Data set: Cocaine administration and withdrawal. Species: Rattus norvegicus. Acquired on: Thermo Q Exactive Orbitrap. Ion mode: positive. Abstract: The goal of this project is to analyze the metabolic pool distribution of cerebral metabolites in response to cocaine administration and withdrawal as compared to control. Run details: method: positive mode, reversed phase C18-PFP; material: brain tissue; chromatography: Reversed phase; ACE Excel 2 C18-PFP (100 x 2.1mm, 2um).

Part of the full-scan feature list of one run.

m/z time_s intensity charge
403.2 127 1.3e5 1
96.1 127 8.6e4 -
937.2 127 6.6e4 1
95.3 127 3.7e4 -
380.2 127 3.5e4 -
357.1 127 3.4e4 -
515.2 127 3.4e4 -
642.8 127 3.0e4 1
374.7 128 1.0e5 -
295.1 128 8.5e4 1
744.0 128 6.6e4 -
306.2 128 4.4e4 -
519.9 128 1.3e5 1
393.2 128 5.2e4 -
390.3 128 4.8e4 -
374.3 128 3.2e4 -
417.4 129 4.6e4 -
316.2 129 8.2e4 1
280.0 129 4.2e4 -
252.3 129 3.7e4 -
423.2 129 3.6e4 -
259.0 129 5.8e4 -
239.2 129 4.0e4 -
351.4 129 2.9e4 1
360.1 129 2.8e4 -
499.1 130 8.1e4 1
501.2 130 7.4e4 1
260.1 130 3.1e4 -
586.4 130 3.7e4 -
277.0 130 2.9e4 -
588.3 131 7.7e4 -
253.2 131 6.7e4 -
416.1 131 4.1e4 -
441.4 131 4.3e4 1
285.3 131 2.8e4 -
256.1 131 1.3e5 1
323.3 131 4.2e4 -
192.2 132 1.0e5 -
300.4 132 9.4e4 -
404.1 132 8.4e4 -
